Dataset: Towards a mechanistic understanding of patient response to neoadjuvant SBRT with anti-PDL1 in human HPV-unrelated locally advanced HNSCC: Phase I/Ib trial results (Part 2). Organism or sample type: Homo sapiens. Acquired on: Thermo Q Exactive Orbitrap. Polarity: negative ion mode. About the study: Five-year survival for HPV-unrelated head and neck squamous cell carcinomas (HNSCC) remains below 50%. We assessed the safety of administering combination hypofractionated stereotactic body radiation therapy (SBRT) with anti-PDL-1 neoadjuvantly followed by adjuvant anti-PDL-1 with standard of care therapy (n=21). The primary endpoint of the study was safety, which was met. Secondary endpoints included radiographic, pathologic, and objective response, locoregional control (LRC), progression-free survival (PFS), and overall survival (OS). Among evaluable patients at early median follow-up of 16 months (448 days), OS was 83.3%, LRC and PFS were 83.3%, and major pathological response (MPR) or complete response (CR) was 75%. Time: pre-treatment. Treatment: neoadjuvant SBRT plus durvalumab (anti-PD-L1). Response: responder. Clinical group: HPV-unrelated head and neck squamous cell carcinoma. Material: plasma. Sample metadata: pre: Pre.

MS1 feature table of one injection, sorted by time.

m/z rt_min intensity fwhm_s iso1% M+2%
407.280 2.00 3.4e4 2 - -
112.987 2.00 2.0e4 6 - -
612.261 2.00 1.7e4 4 - -
537.331 2.00 9.0e3 3 - -
219.088 2.00 7.1e3 5 - -
343.212 2.00 6.7e3 2 - -
229.180 2.03 2.2e4 2 - -
193.086 2.03 2.0e4 3 - -
191.093 2.03 1.5e4 8 - -
389.274 2.03 1.4e4 11 - -
176.082 2.03 8.9e3 6 - -
218.104 2.03 8.3e3 4 - -
855.596 2.04 1.1e4 12 - -
167.107 2.04 1.1e4 4 - -
776.545 2.04 9.7e3 12 - -
316.739 2.04 8.5e3 4 - -
112.050 2.04 8.4e3 7 - -
170.071 2.04 7.4e3 5 - -
180.077 2.04 5.4e3 6 - -
223.028 2.05 1.2e5 2 - -
405.267 2.05 1.9e4 2 - -
129.031 2.05 6.8e3 4 - -
846.618 2.05 6.6e3 8 - -
255.100 2.05 6.6e3 4 - -
226.109 2.05 6.4e3 5 - -
556.318 2.05 2.3e4 3 - -
128.011 2.06 3.3e4 3 - -
271.191 2.06 2.0e4 2 - -
114.008 2.06 1.5e4 3 - -
293.176 2.07 7.2e4 2 - -
282.207 2.08 3.2e4 4 - -
122.054 2.08 8.2e3 5 - -
227.165 2.10 7.4e4 2 - -
128.011 2.10 7.2e4 2 - -
114.008 2.12 4.9e4 4 - -
169.122 2.13 2.4e4 3 - -
473.218 2.13 8.8e4 2 30 -
459.202 2.13 7.1e4 2 - -
99.006 2.13 1.6e4 5 - -
154.027 2.14 6.9e4 3 - -
